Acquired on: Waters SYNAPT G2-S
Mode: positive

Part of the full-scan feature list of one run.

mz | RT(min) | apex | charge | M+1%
110.0715 | 11.89 | 5.2e3 | - | -
761.2220 | 11.89 | 4.1e3 | - | -
258.1089 | 11.95 | 5.9e3 | - | -
232.0924 | 11.95 | 5.8e3 | - | -
261.1438 | 11.95 | 4.7e3 | - | -
833.2366 | 11.95 | 4.7e3 | - | -
349.0699 | 12.04 | 7.3e3 | - | -
333.0850 | 12.04 | 5.0e3 | - | -
837.4072 | 12.04 | 3.1e3 | - | -
263.1229 | 12.04 | 2.7e3 | - | -
780.3861 | 12.04 | 2.6e3 | - | -
717.3384 | 12.04 | 2.1e3 | - | -
310.1140 | 12.10 | 7.9e3 | - | -
186.1058 | 12.10 | 5.7e3 | - | -
686.2015 | 12.10 | 5.3e3 | 1 | 38
842.3935 | 12.10 | 2.9e3 | - | -
761.3623 | 12.10 | 2.8e3 | - | -
849.4197 | 12.10 | 2.1e3 | - | -
801.4052 | 12.10 | 2.1e3 | - | -
240.2318 | 12.18 | 3.6e3 | - | -
156.0769 | 12.18 | 3.1e3 | - | -
242.6414 | 12.24 | 8.1e3 | - | -
775.3686 | 12.24 | 2.3e3 | - | -
817.3985 | 12.24 | 2.2e3 | - | -
840.3944 | 12.33 | 7.8e3 | - | -
834.2352 | 12.33 | 4.2e3 | 1 | 73
760.2163 | 12.39 | 5.0e3 | - | -
839.4136 | 12.39 | 4.2e3 | - | -
432.2208 | 12.39 | 3.7e3 | - | -
807.3912 | 12.39 | 3.1e3 | - | -
830.4096 | 12.39 | 2.9e3 | - | -
762.2159 | 12.39 | 2.0e3 | - | -
175.1189 | 12.39 | 1.9e3 | - | -
696.3462 | 12.39 | 1.6e3 | - | -
374.2134 | 12.45 | 7.5e3 | - | -
303.1763 | 12.45 | 5.4e3 | - | -
805.3897 | 12.45 | 4.2e3 | - | -
400.2285 | 12.45 | 4.1e3 | - | -
116.0709 | 12.45 | 4.1e3 | - | -
848.4294 | 12.45 | 2.8e3 | - | -
829.4136 | 12.45 | 2.6e3 | - | -
208.1694 | 12.45 | 2.4e3 | - | -
230.0952 | 12.54 | 6.6e3 | - | -
679.1008 | 12.54 | 5.9e3 | - | -
129.1025 | 12.54 | 5.0e3 | - | -
829.3908 | 12.54 | 3.1e3 | - | -
800.3773 | 12.54 | 1.6e3 | - | -
272.1709 | 12.68 | 5.7e3 | - | -
686.1926 | 12.68 | 3.5e3 | - | -
386.2131 | 12.68 | 2.6e3 | - | -
397.2544 | 12.75 | 5.0e3 | - | -
839.9232 | 12.75 | 2.2e3 | - | -
301.1512 | 12.83 | 4.1e3 | - | -
259.1281 | 12.83 | 3.5e3 | - | -
761.2091 | 12.83 | 2.2e3 | - | -
804.4014 | 12.83 | 2.0e3 | - | -
838.4132 | 12.89 | 2.1e3 | - | -
832.4269 | 12.89 | 2.1e3 | - | -
810.1095 | 12.89 | 1.4e3 | - | -
812.3841 | 12.95 | 4.2e3 | - | -
830.1391 | 12.95 | 2.6e3 | - | -
847.4260 | 12.95 | 2.1e3 | - | -
335.1337 | 13.04 | 6.0e3 | - | -
147.1128 | 13.04 | 6.0e3 | - | -
849.4412 | 13.04 | 3.6e3 | - | -
383.0122 | 13.18 | 7.3e3 | - | -
801.9042 | 13.39 | 2.4e3 | - | -
843.2083 | 13.59 | 4.6e3 | - | -
847.7911 | 13.68 | 4.0e3 | - | -
785.3819 | 13.74 | 7.2e3 | - | -
767.0078 | 13.74 | 5.8e3 | - | -
841.5971 | 13.74 | 5.2e3 | 2 | 138
841.1384 | 13.74 | 4.9e3 | - | -
820.4018 | 13.74 | 3.5e3 | - | -
766.9939 | 13.82 | 7.4e3 | - | -
825.6976 | 13.82 | 6.9e3 | - | -
842.1527 | 13.82 | 6.8e3 | 2 | 64
825.7401 | 13.82 | 6.4e3 | - | -
841.9034 | 13.82 | 6.0e3 | 2 | 149
822.5448 | 13.82 | 5.9e3 | - | -
801.8147 | 13.82 | 5.9e3 | - | -
842.2043 | 13.82 | 5.8e3 | - | -
810.8931 | 13.82 | 5.8e3 | - | -
825.5973 | 13.82 | 5.7e3 | - | -
847.8490 | 13.82 | 5.6e3 | - | -
832.4116 | 13.82 | 5.2e3 | - | -
826.9930 | 13.82 | 5.1e3 | - | -
849.7084 | 13.82 | 4.9e3 | - | -
848.7821 | 13.82 | 4.7e3 | - | -
801.5316 | 13.82 | 4.7e3 | 3 | 132
801.6669 | 13.82 | 4.0e3 | - | -
767.1340 | 13.82 | 4.0e3 | - | -
797.3848 | 13.82 | 3.9e3 | - | -
846.6627 | 13.82 | 3.8e3 | - | -
842.9899 | 13.82 | 3.7e3 | - | -
840.9033 | 13.82 | 3.7e3 | - | -
803.0462 | 13.82 | 3.5e3 | - | -
808.1364 | 13.82 | 3.5e3 | - | -
839.7918 | 13.82 | 3.3e3 | - | -
832.6506 | 13.89 | 6.8e3 | 2 | 95
840.6570 | 13.89 | 6.0e3 | - | -
766.8819 | 13.89 | 5.7e3 | - | -
802.3790 | 13.89 | 5.4e3 | - | -
838.8413 | 13.89 | 5.2e3 | - | -
844.0053 | 13.89 | 4.6e3 | - | -
847.5554 | 13.89 | 4.2e3 | - | -
847.7080 | 13.89 | 4.0e3 | - | -
840.2026 | 13.89 | 3.9e3 | - | -
800.7580 | 13.89 | 3.5e3 | - | -
801.3854 | 13.95 | 8.0e3 | - | -
832.4008 | 13.95 | 7.5e3 | - | -
763.4187 | 13.95 | 7.2e3 | - | -
766.7536 | 13.95 | 6.5e3 | - | -
843.8939 | 13.95 | 6.1e3 | - | -
800.4853 | 13.95 | 5.6e3 | - | -
839.9979 | 13.95 | 5.5e3 | - | -
801.6193 | 13.95 | 5.4e3 | - | -
837.9375 | 13.95 | 5.4e3 | - | -
841.7994 | 13.95 | 4.2e3 | - | -
839.6435 | 14.03 | 7.3e3 | - | -
800.4313 | 14.03 | 5.2e3 | - | -
847.0891 | 14.03 | 3.4e3 | - | -
808.5908 | 14.09 | 7.6e3 | - | -
809.0488 | 14.09 | 7.4e3 | - | -
809.1578 | 14.09 | 6.0e3 | - | -
845.4002 | 14.09 | 4.2e3 | - | -
844.9373 | 14.09 | 3.9e3 | - | -
810.2993 | 14.09 | 3.5e3 | 3 | 146
837.4062 | 14.18 | 3.6e3 | - | -
811.6820 | 14.24 | 5.6e3 | - | -
615.3468 | 14.32 | 6.8e3 | 2 | 72
845.7609 | 14.32 | 5.3e3 | - | -
846.1646 | 14.32 | 4.8e3 | - | -
841.4204 | 14.32 | 4.6e3 | - | -
833.6509 | 14.32 | 3.9e3 | - | -
834.3937 | 14.32 | 3.5e3 | - | -
818.7870 | 14.32 | 3.3e3 | - | -
841.7781 | 14.38 | 5.2e3 | - | -
848.5622 | 14.38 | 4.2e3 | - | -
847.4398 | 14.38 | 4.2e3 | - | -
785.1896 | 14.38 | 4.0e3 | - | -
285.1202 | 14.38 | 3.9e3 | - | -
838.4170 | 14.38 | 3.9e3 | - | -
841.8431 | 14.38 | 3.8e3 | - | -
832.6005 | 14.38 | 3.7e3 | - | -
836.5247 | 14.38 | 3.3e3 | - | -
718.3898 | 14.38 | 3.3e3 | - | -
763.5330 | 14.38 | 3.2e3 | - | -
811.7199 | 14.38 | 3.1e3 | - | -
846.8422 | 14.38 | 2.7e3 | - | -
761.6969 | 14.44 | 7.0e3 | - | -
825.7946 | 14.44 | 5.6e3 | - | -
833.4481 | 14.44 | 3.6e3 | - | -
818.4016 | 14.44 | 3.1e3 | - | -
830.6383 | 14.53 | 4.6e3 | 3 | 79
815.7471 | 14.53 | 4.1e3 | - | -
846.0566 | 14.53 | 4.1e3 | - | -
763.3780 | 14.53 | 4.1e3 | - | -
835.4099 | 14.53 | 3.9e3 | - | -
846.6508 | 14.53 | 3.5e3 | - | -
762.5608 | 14.53 | 3.3e3 | - | -
845.9600 | 14.59 | 4.2e3 | - | -
821.8536 | 14.59 | 3.6e3 | - | -
679.3484 | 14.67 | 5.9e3 | - | -
822.4291 | 14.67 | 5.8e3 | - | -
830.8743 | 14.67 | 4.4e3 | - | -
763.3977 | 14.67 | 3.5e3 | - | -
828.9991 | 14.67 | 3.4e3 | - | -
786.4044 | 14.67 | 3.0e3 | - | -
769.2423 | 14.67 | 2.9e3 | - | -
679.2066 | 14.73 | 8.0e3 | - | -
678.9205 | 14.73 | 7.7e3 | - | -
822.5638 | 14.73 | 5.6e3 | - | -
820.4179 | 14.73 | 4.9e3 | - | -
820.4378 | 14.82 | 5.0e3 | - | -
788.4026 | 14.82 | 4.6e3 | - | -
814.3963 | 14.82 | 4.4e3 | - | -
822.6795 | 14.82 | 4.4e3 | - | -
769.3311 | 14.82 | 3.9e3 | - | -
846.3546 | 14.82 | 3.1e3 | - | -
825.9401 | 14.88 | 4.8e3 | - | -
828.3076 | 14.88 | 4.3e3 | - | -
842.9280 | 14.88 | 3.9e3 | - | -
651.1115 | 14.88 | 3.8e3 | - | -
825.2562 | 14.88 | 3.8e3 | - | -
819.4195 | 14.88 | 3.6e3 | - | -
785.4145 | 14.88 | 3.2e3 | - | -
816.2336 | 14.88 | 3.2e3 | - | -
830.8069 | 14.88 | 2.8e3 | - | -
814.3132 | 14.88 | 2.7e3 | - | -
761.8976 | 14.94 | 6.0e3 | - | -
769.0530 | 14.94 | 3.9e3 | - | -
764.9089 | 14.94 | 3.8e3 | - | -
836.4112 | 14.94 | 3.8e3 | - | -
831.0495 | 14.94 | 3.4e3 | - | -
820.6912 | 14.94 | 2.9e3 | - | -
842.4065 | 14.94 | 2.9e3 | - | -
614.1600 | 14.94 | 2.6e3 | - | -
824.6783 | 14.94 | 2.2e3 | - | -
765.0933 | 15.02 | 5.5e3 | - | -
